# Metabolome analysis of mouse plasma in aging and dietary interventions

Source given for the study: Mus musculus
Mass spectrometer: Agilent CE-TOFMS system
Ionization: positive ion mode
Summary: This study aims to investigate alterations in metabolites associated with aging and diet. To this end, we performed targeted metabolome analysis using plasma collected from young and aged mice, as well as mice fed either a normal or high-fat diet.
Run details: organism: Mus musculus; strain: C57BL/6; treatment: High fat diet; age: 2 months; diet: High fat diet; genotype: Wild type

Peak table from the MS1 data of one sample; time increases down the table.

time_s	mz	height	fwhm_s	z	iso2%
583	66.024	8.7e3	5	-	-
584	107.069	4.1e3	21	-	-
584	67.002	3.1e3	5	-	-
584	66.611	4.7e3	3	-	-
584	68.019	3.8e3	26	-	-
588	65.911	1.0e4	8	-	-
588	66.540	5.1e3	6	-	-
588	297.239	2.8e3	21	-	-
588	183.211	2.8e3	156	-	-
590	67.275	2.7e3	7	-	-
590	267.228	2.6e3	5	-	-
591	62.061	7.6e3	5	-	-
592	107.072	3.7e3	21	-	-
593	66.973	3.3e3	4	-	-
594	66.879	3.7e3	9	-	-
594	311.254	5.0e3	80	-	-
596	65.939	9.5e3	5	-	-
596	107.069	4.1e3	6	-	-
597	129.034	3.2e3	313	-	-
598	66.181	1.3e4	7	-	-
598	66.738	4.0e3	7	-	-
598	421.354	2.7e3	317	-	-
600	66.196	9.7e3	6	-	-
600	66.253	7.9e3	9	-	-
600	64.017	4.3e3	147	-	-
600	93.050	3.2e3	26	-	-
600	66.954	3.3e3	4	-	-
601	162.991	5.2e3	18	-	-
601	84.961	3.3e3	17	-	-
601	135.023	2.7e3	5	-	-
602	425.213	6.5e3	11	-	-
602	66.813	3.7e3	4	-	-
603	66.291	7.1e3	5	-	-
604	151.095	3.8e3	7	-	-
604	67.011	3.2e3	5	-	-
604	107.069	4.0e3	10	-	-
605	68.015	3.7e3	6	-	-
606	65.996	9.1e3	4	-	-
606	197.229	2.6e3	51	-	-
606	425.220	7.0e3	23	-	-
607	55.037	1.0e4	10	-	-
608	64.980	2.9e3	8	-	-
608	66.578	4.8e3	9	-	-
610	93.049	3.3e3	7	-	-
610	93.053	2.9e3	9	-	-
611	125.039	2.6e3	61	-	-
612	134.997	5.3e3	36	-	-
612	116.986	5.3e3	33	-	-
613	66.352	6.7e3	6	-	-
613	67.025	3.2e3	7	-	-
613	135.023	3.0e3	5	-	-
614	66.587	4.5e3	5	-	-
614	68.022	4.1e3	8	-	-
614	182.032	2.9e3	7	-	-
614	135.027	2.6e3	9	-	-
615	162.995	4.2e3	11	-	-
615	60.081	3.9e3	7	-	-
615	117.010	3.0e3	11	-	-
616	457.353	3.0e3	106	-	-
616	87.081	2.6e3	20	-	-
617	66.822	3.7e3	5	-	-
618	151.095	4.1e3	7	-	-
618	165.004	3.1e3	4	-	-
618	97.171	6.9e3	124	-	-
618	87.042	4.0e3	131	-	-
618	66.804	3.8e3	5	-	-
618	83.149	3.2e3	29	-	-
619	66.024	8.9e3	6	-	-
621	107.069	4.0e3	5	-	-
622	68.021	3.9e3	9	-	-
622	68.072	2.8e3	6	-	-
622	66.160	1.3e4	9	-	-
622	151.089	4.1e3	9	-	-
623	93.049	3.5e3	9	-	-
624	66.757	3.9e3	7	-	-
625	93.053	3.0e3	6	-	-
625	297.239	2.6e3	18	-	-
626	117.092	1.0e4	519	-	-
626	68.072	2.8e3	5	-	-
628	55.037	1.0e4	17	-	-
630	71.070	1.1e4	4	-	-
630	57.051	6.0e3	3	-	-
630	141.111	3.6e3	4	-	-
630	67.257	2.8e3	6	-	-
630	182.033	2.7e3	14	-	-
631	162.991	4.9e3	13	-	-
631	165.063	4.8e3	214	-	-
632	66.314	7.0e3	4	-	-
632	153.031	6.7e3	110	-	-
632	66.860	3.4e3	4	-	-
632	84.962	3.3e3	89	-	-
632	114.062	3.1e3	4	-	-
632	116.996	5.5e3	17	-	-
632	66.888	3.5e3	9	-	-
633	151.095	3.8e3	9	-	-
634	66.804	3.8e3	5	-	-
634	107.073	3.8e3	7	-	-
636	97.203	2.6e3	8	-	-
637	65.902	1.0e4	11	-	-
637	66.983	3.0e3	5	-	-
638	65.818	1.2e4	5	-	-
638	151.089	3.8e3	8	-	-
638	116.986	3.9e3	6	-	-
638	66.785	3.8e3	5	-	-
639	65.771	1.3e4	8	-	-
640	66.230	8.1e3	6	-	-
640	66.926	3.4e3	8	-	-
643	147.363	4.2e3	3	-	-
643	84.077	3.3e3	307	-	-
644	66.596	4.6e3	8	-	-
644	67.195	3.2e3	5	-	-
645	135.027	2.7e3	10	-	-
646	116.996	4.7e3	7	-	-
646	93.053	3.3e3	13	-	-
646	65.818	1.2e4	6	-	-
648	425.220	6.6e3	11	-	-
648	116.986	5.3e3	11	-	-
648	297.239	2.8e3	8	-	-
648	267.229	2.6e3	8	-	-
649	65.780	1.2e4	5	-	-
651	67.280	2.7e3	5	-	-
652	83.149	2.6e3	25	-	-
652	66.333	6.6e3	4	-	-
654	425.213	6.7e3	13	-	-
654	66.531	5.1e3	6	-	-
654	66.851	3.6e3	8	-	-
655	66.493	5.1e3	5	-	-
656	66.160	1.3e4	12	-	-
656	55.037	1.1e4	11	-	-
656	151.089	4.2e3	8	-	-
656	117.010	2.6e3	3	-	-
657	66.019	8.7e3	7	-	-
658	162.991	4.2e3	20	-	-
658	68.017	3.8e3	9	-	-
660	66.521	5.0e3	5	-	-
660	297.239	2.8e3	15	-	-
660	135.027	2.7e3	6	-	-
662	66.893	3.4e3	5	-	-
663	66.888	3.7e3	5	-	-
664	151.095	4.2e3	30	-	-
664	65.963	9.2e3	5	-	-
665	88.066	5.1e3	5	-	-
666	66.206	9.9e3	5	-	-
666	55.037	1.1e4	8	-	-
667	385.291	2.8e3	49	-	-
668	93.053	3.7e3	11	-	-
669	66.945	3.1e3	5	-	-
670	66.024	8.7e3	3	-	-
670	297.245	2.6e3	21	-	-
671	162.991	4.1e3	13	-	-
671	135.023	2.8e3	12	-	-
672	425.220	6.4e3	11	-	-
672	135.027	2.7e3	21	-	-
672	311.254	5.3e3	217	-	-
673	66.997	3.1e3	7	-	-
674	65.996	8.8e3	7	-	-
674	66.230	8.1e3	10	-	-
675	65.939	9.7e3	6	-	-
675	66.479	5.3e3	6	-	-
675	68.020	4.0e3	17	-	-
675	107.069	3.7e3	6	-	-
676	65.977	9.3e3	8	-	-
676	425.213	6.4e3	6	-	-
678	65.850	1.1e4	6	-	-
678	182.033	2.6e3	15	-	-
679	66.437	5.5e3	6	-	-
680	425.220	6.8e3	4	-	-
680	116.991	5.9e3	7	-	-
680	67.025	3.2e3	5	-	-
680	68.015	3.8e3	5	-	-
680	66.907	3.5e3	7	-	-
682	66.028	8.7e3	5	-	-
682	93.049	3.4e3	19	-	-
682	67.030	3.3e3	7	-	-
684	66.954	3.2e3	7	-	-
684	114.067	8.8e3	5	-	-
685	65.897	1.0e4	7	-	-
685	66.606	4.6e3	7	-	-
685	87.080	2.8e3	8	-	-
687	66.254	7.9e3	5	-	-
688	66.160	1.3e4	11	-	-
688	66.813	3.8e3	5	-	-
690	55.037	1.1e4	15	-	-
690	297.239	3.1e3	27	-	-
691	151.089	4.0e3	3	-	-
692	123.056	4.7e3	4	-	-
692	67.342	2.6e3	3	-	-
693	93.053	3.2e3	20	-	-
693	83.149	2.6e3	9	-	-
694	66.554	4.8e3	5	-	-
694	425.220	6.8e3	22	1	-
694	67.025	3.2e3	5	-	-
698	385.291	2.8e3	54	-	-
698	65.916	1.0e4	4	-	-
698	93.049	3.3e3	12	-	-
699	66.775	3.7e3	3	-	-
700	182.033	2.8e3	19	-	-
700	68.019	4.1e3	5	-	-
702	170.094	5.4e3	6	-	-
704	64.019	3.6e3	23	-	-
704	116.996	5.3e3	11	-	-
705	67.199	3.2e3	9	-	-
706	151.088	4.0e3	10	-	-
706	107.073	3.9e3	42	-	-
708	125.039	2.6e3	15	-	-
708	65.916	1.0e4	7	-	-
708	66.747	4.0e3	6	-	-
708	151.095	3.6e3	7	-	-
708	87.082	2.7e3	29	-	-
709	487.358	2.9e3	3	-	-
710	182.038	2.6e3	13	-	-
711	64.016	3.4e3	5	-	-
712	93.049	3.2e3	3	-	-
714	66.324	6.7e3	4	-	-
714	135.023	2.8e3	5	-	-
715	153.035	6.3e3	15	-	-
716	457.353	3.2e3	110	-	-
716	487.358	3.1e3	96	-	-
716	93.053	3.0e3	5	-	-
717	83.149	2.6e3	13	-	-
718	66.160	1.3e4	25	-	-
719	93.049	2.9e3	3	-	-
720	116.996	4.4e3	5	-	-
720	67.261	2.9e3	5	-	-
720	151.089	4.4e3	11	-	-
722	297.245	2.6e3	35	-	-
722	68.019	3.9e3	7	-	-
722	182.033	2.8e3	85	-	-
722	297.239	2.7e3	13	-	-
724	66.024	8.8e3	5	-	-
724	425.213	6.9e3	8	-	-
724	67.030	3.4e3	6	-	-
724	153.031	6.2e3	24	-	-
724	162.991	3.8e3	11	-	-
725	151.095	4.0e3	27	-	-
726	93.052	3.0e3	13	-	-
726	197.229	2.7e3	27	-	-
726	68.072	2.6e3	12	-	-
727	68.019	3.9e3	5	-	-
727	377.329	3.3e3	529	-	-
728	66.474	5.5e3	4	-	-
730	107.069	3.6e3	5	-	-
731	297.245	2.6e3	9	-	-
732	55.037	1.0e4	8	-	-
732	425.213	6.5e3	8	-	-
732	162.990	4.6e3	5	-	-
733	107.072	3.6e3	15	-	-
733	67.180	3.6e3	5	-	-
735	116.986	5.3e3	7	-	-
735	135.027	2.6e3	7	-	-
736	66.879	3.5e3	5	-	-
737	65.991	9.0e3	5	-	-
739	55.037	1.1e4	14	-	-
740	425.220	6.8e3	27	-	-
741	66.196	9.8e3	8	-	-
744	66.160	1.3e4	13	-	-
744	66.329	6.6e3	5	-	-
746	66.728	4.1e3	5	-	-
748	66.804	3.8e3	4	-	-
750	67.167	3.4e3	5	-	-
750	297.239	2.7e3	17	-	-
752	425.219	6.6e3	20	-	-
752	219.054	6.7e3	592	-	-
752	162.991	4.6e3	23	-	-
753	425.213	6.6e3	18	-	-
754	66.983	3.1e3	3	-	-
755	97.171	5.4e3	55	-	-
755	116.108	4.5e3	4	-	-
755	97.216	3.4e3	5	-	-
756	66.160	1.3e4	14	-	-
756	66.479	5.5e3	9	-	-
756	66.437	5.6e3	9	-	-
756	117.010	2.8e3	5	-	-
757	66.253	7.9e3	7	-	-
757	66.935	3.6e3	7	-	-
757	135.027	2.8e3	17	-	-
758	66.347	6.3e3	6	-	-
758	116.986	4.9e3	5	-	-
758	66.578	4.6e3	7	-	-
759	66.281	7.2e3	4	-	-
761	65.836	1.2e4	5	-	-
761	297.245	2.6e3	13	-	-
762	116.996	5.8e3	3	-	-
762	107.072	3.9e3	6	-	-
763	55.037	1.1e4	7	-	-
763	69.056	8.5e3	397	-	-
764	67.002	3.1e3	7	-	-
764	267.228	2.6e3	20	-	-
765	66.587	4.7e3	5	-	-
765	148.098	4.4e3	4	-	-
765	67.026	3.4e3	7	-	-
766	66.029	8.7e3	4	-	-
766	87.081	2.6e3	27	-	-
767	67.242	2.9e3	6	-	-
768	66.181	1.3e4	5	-	-
769	66.832	3.7e3	6	-	-
769	385.291	2.7e3	35	-	-
770	116.986	4.4e3	7	-	-
770	66.582	4.6e3	5	-	-
770	107.069	4.1e3	5	-	-
770	68.023	4.0e3	6	-	-
771	425.213	6.5e3	32	-	-
772	93.049	3.3e3	9	-	-
772	66.024	8.7e3	7	-	-
772	116.996	5.8e3	15	-	-
772	93.053	3.1e3	23	-	-
773	84.962	3.2e3	99	-	-
773	179.028	2.9e3	1639	-	-
774	107.073	3.5e3	9	-	-
775	65.996	8.8e3	9	-	-
778	425.220	6.6e3	7	-	-
778	135.027	2.6e3	4	-	-
779	66.436	5.5e3	5	-	-
779	66.700	4.1e3	5	-	-
779	117.009	2.9e3	7	-	-
780	66.277	7.1e3	5	-	-
782	139.051	1.0e4	5	-	-
782	66.479	5.4e3	7	-	-
783	65.822	1.2e4	6	-	-
783	210.137	7.1e3	5	-	-
783	77.047	4.6e3	3	-	-
783	141.065	4.0e3	4	-	-
784	68.022	4.0e3	15	-	-
785	55.037	1.1e4	17	-	-
785	134.997	5.9e3	21	-	-
785	64.017	3.9e3	65	-	-
785	135.023	3.1e3	8	-	-
786	66.832	3.6e3	5	-	-
786	153.035	5.8e3	7	-	-
787	97.171	5.3e3	30	-	-
788	66.502	5.5e3	6	-	-
788	107.072	3.7e3	7	-	-
790	116.986	4.5e3	4	-	-
790	117.010	2.7e3	4	-	-
791	66.352	6.4e3	5	-	-
793	66.160	1.3e4	5	-	-
793	66.230	8.3e3	5	-	-
793	67.025	3.4e3	14	-	-
794	153.031	6.6e3	57	-	-
794	107.073	3.5e3	5	-	-
794	135.027	2.6e3	7	-	-
794	66.380	6.3e3	5	-	-
796	160.133	9.4e3	4	1	-
796	297.239	2.7e3	17	-	-
796	162.991	4.9e3	67	-	-
798	66.681	4.2e3	4	-	-
798	68.020	3.9e3	12	-	-
798	93.049	3.0e3	5	-	-
800	66.324	6.5e3	5	-	-
800	116.986	4.0e3	5	-	-
801	65.902	1.0e4	5	-	-
801	75.080	5.8e3	72	-	-
802	425.220	7.3e3	40	-	-
802	66.465	5.3e3	4	-	-
804	162.995	3.5e3	5	-	-
805	66.366	6.3e3	5	-	-
806	67.304	2.6e3	6	-	-
807	107.072	3.8e3	50	-	-
808	425.213	6.2e3	6	-	-
808	93.052	3.4e3	44	-	-
808	68.070	2.6e3	9	-	-
809	153.031	5.6e3	13	-	-
810	68.021	3.9e3	13	-	-
810	87.080	2.8e3	15	-	-
811	138.582	3.4e3	5	-	-
812	116.996	5.1e3	9	-	-
812	107.069	3.6e3	10	-	-
814	182.033	3.0e3	19	-	-
814	67.190	3.2e3	5	-	-
816	66.493	5.3e3	5	-	-
816	67.247	3.0e3	6	-	-
816	93.049	2.9e3	7	-	-
818	297.245	2.8e3	17	-	-
818	116.986	4.8e3	5	-	-
820	66.813	3.8e3	6	-	-
820	66.160	1.3e4	23	-	-
820	116.996	5.4e3	10	-	-
820	487.358	3.1e3	62	-	-
821	385.291	2.6e3	39	-	-
822	165.063	4.7e3	19	-	-
822	75.082	5.2e3	7	-	-
823	152.130	3.3e3	1757	-	-
823	297.245	2.6e3	16	-	-
824	97.172	4.0e3	17	-	-
824	183.211	2.9e3	186	-	-
826	267.228	2.6e3	7	-	-
826	151.095	4.2e3	76	-	-
826	68.072	2.7e3	5	-	-
827	64.980	2.8e3	7	-	-
828	117.010	2.6e3	11	-	-
828	66.521	5.2e3	8	-	-
828	135.027	2.9e3	19	-	-
830	144.140	7.1e3	5	-	-
830	66.973	3.1e3	5	-	-
831	67.238	2.8e3	3	-	-
832	66.230	8.7e3	5	-	-
832	66.286	7.3e3	6	-	-
834	107.069	4.1e3	4	-	-
834	66.747	4.1e3	7	-	-
834	66.776	3.7e3	7	-	-
